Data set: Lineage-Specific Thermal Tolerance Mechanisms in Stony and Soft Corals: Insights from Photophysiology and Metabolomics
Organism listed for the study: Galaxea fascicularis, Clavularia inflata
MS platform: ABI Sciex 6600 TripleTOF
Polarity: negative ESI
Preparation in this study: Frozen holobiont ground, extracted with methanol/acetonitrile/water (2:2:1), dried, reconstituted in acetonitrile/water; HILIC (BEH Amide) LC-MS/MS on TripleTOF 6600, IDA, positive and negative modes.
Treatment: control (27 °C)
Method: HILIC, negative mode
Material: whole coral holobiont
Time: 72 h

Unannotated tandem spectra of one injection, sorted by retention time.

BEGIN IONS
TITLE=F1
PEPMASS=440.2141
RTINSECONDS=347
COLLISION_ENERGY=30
81.0444 1
81.0496 4
149.0722 47
153.0793 2
167.0812 6
181.1027 3
199.1161 4
225.0740 5
243.0994 100
440.2132 8
END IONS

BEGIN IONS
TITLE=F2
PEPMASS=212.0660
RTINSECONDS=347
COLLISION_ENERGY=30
41.9990 100
111.0210 51
END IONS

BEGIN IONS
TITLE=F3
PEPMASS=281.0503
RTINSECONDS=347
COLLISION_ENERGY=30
198.8919 100
END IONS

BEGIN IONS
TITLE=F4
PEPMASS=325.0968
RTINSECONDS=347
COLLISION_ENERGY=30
59.0124 11
149.0684 100
180.0128 48
END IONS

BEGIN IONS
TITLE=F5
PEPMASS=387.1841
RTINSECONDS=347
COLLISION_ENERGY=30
173.1028 100
END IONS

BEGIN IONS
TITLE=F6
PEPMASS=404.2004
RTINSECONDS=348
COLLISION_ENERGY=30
61.9872 35
81.0447 24
149.0698 100
167.0836 5
225.0876 25
243.1005 38
316.1233 36
342.1316 8
END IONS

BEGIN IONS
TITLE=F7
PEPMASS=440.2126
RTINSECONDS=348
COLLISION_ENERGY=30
81.0447 7
149.0713 87
167.0840 27
181.0951 2
225.0897 8
243.0984 100
END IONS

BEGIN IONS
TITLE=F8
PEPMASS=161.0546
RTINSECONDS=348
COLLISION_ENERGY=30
59.0147 55
60.9945 100
74.0261 18
END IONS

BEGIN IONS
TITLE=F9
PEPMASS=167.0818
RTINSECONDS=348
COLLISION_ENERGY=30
120.9382 100
END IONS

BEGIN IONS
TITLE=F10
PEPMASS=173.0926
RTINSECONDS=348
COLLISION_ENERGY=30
136.9360 100
END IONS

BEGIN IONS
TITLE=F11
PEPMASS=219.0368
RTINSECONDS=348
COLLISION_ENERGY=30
55.0203 35
59.0138 100
74.9690 20
END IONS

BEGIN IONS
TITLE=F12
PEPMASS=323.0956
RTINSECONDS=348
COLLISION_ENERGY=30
89.0241 100
113.0234 45
END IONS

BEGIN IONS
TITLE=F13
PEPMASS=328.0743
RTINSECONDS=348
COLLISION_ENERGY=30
149.0738 100
166.0866 16
243.0947 49
END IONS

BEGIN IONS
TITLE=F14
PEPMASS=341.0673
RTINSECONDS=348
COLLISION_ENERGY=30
116.9530 100
END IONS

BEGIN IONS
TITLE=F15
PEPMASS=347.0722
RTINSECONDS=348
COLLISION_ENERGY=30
173.0908 100
248.9826 90
END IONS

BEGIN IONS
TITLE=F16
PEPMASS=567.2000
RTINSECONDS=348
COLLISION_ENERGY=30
149.0771 18
167.0818 13
243.0974 100
END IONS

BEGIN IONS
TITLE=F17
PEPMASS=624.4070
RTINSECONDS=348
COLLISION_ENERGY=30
624.2670 14
624.3842 23
624.4153 100
END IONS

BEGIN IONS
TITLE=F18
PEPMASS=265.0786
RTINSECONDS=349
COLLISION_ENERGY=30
96.9613 100
163.0516 26
END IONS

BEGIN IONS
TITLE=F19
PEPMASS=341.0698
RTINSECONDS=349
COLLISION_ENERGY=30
149.0727 21
224.9988 52
317.0589 100
END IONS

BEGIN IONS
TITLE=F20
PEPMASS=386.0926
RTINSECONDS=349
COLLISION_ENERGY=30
59.0156 13
61.9878 100
61.9938 13
END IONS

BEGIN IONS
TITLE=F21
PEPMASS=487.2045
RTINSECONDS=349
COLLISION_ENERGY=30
149.0718 36
149.0856 7
167.0883 5
225.0888 9
243.1035 100
END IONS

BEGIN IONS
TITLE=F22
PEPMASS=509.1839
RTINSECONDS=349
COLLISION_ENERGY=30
149.0732 39
243.1024 63
265.0735 22
509.1848 100
END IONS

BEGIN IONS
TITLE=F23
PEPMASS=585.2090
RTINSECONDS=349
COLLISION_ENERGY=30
167.0838 9
243.0960 100
END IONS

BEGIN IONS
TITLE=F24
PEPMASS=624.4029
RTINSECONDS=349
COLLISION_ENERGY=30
624.2886 17
624.4082 100
624.4664 10
END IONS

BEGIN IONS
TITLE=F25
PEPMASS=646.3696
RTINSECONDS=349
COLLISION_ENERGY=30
572.3327 89
602.3228 73
602.3472 100
616.3548 18
END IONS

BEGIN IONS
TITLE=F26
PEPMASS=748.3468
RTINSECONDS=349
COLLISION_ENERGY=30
748.3510 100
END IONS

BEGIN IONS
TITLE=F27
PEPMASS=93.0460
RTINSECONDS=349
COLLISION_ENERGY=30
65.0128 50
93.0480 100
END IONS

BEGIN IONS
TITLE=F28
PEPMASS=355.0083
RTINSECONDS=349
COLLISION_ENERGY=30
122.9748 82
152.9813 23
182.9991 100
204.9473 26
END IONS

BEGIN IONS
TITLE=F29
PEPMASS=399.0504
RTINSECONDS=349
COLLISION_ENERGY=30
61.9902 5
122.9761 2
164.9845 6
220.9525 9
241.0770 3
246.9802 7
317.0533 100
END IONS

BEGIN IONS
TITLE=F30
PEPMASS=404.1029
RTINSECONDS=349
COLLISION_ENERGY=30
61.9900 100
149.0730 55
243.0905 93
END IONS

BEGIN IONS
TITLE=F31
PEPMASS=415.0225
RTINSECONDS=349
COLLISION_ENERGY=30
59.0119 6
178.9348 8
262.9541 9
317.0522 100
END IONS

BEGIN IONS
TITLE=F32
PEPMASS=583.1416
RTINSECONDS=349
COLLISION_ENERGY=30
317.0566 100
495.2396 16
583.1353 17
END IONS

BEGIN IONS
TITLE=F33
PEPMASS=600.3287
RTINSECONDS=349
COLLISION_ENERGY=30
318.0556 32
556.3048 100
END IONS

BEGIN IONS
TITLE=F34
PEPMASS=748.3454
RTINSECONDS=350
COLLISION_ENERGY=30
748.3103 12
748.3549 100
748.3967 3
END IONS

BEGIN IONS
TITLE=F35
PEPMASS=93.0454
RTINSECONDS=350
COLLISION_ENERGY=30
65.0150 100
66.0328 34
93.0439 80
END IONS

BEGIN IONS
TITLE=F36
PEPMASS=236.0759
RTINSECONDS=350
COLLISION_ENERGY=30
61.9887 100
74.0243 44
END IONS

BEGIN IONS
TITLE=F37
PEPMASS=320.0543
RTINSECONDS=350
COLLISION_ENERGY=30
61.9881 8
82.9651 5
96.9741 5
228.0072 11
320.0551 100
END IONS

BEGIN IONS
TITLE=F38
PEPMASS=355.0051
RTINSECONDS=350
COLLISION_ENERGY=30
59.0132 13
61.9881 22
122.9736 100
158.0454 46
164.9852 14
182.9894 15
183.0069 23
220.9456 42
END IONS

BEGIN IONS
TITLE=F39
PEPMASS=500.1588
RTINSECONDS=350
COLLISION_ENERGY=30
145.0903 5
158.0470 100
256.1241 14
END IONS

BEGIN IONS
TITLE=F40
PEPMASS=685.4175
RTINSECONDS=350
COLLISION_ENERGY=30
641.4006 100
685.4271 75
END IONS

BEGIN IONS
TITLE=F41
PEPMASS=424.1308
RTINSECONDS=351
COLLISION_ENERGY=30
59.0134 19
110.0328 13
149.0674 15
158.0449 61
180.0284 37
243.1013 100
END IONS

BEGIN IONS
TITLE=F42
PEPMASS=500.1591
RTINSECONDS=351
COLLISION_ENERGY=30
128.0326 4
145.0617 2
158.0456 100
243.1650 2
253.0906 2
256.1342 2
260.1876 1
482.2942 13
END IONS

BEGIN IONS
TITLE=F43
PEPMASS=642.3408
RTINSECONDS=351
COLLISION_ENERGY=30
314.1791 1
429.2055 1
429.2206 1
527.3177 5
624.3371 6
640.3069 1
642.3476 100
END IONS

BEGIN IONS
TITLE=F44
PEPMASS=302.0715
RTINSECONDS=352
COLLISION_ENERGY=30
59.0119 3
61.9885 100
93.0460 3
159.0245 4
180.0280 5
END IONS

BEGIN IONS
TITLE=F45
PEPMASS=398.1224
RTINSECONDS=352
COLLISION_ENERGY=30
61.9886 38
114.0560 13
158.0442 100
END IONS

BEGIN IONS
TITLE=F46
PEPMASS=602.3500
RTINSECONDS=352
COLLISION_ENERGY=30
59.0140 1
572.3498 21
602.3441 100
END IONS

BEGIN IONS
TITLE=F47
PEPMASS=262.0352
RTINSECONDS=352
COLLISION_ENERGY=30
59.0200 18
180.0302 100
END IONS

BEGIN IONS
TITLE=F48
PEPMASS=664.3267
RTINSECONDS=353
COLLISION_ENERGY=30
451.2140 2
664.3252 100
END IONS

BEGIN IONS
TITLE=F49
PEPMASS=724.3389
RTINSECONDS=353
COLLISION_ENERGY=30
642.3597 2
664.3217 100
END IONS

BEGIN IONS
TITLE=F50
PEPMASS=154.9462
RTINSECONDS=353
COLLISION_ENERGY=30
59.0151 100
59.9666 6
76.9713 5
END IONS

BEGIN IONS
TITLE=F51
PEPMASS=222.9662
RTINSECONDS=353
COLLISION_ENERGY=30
59.0143 100
END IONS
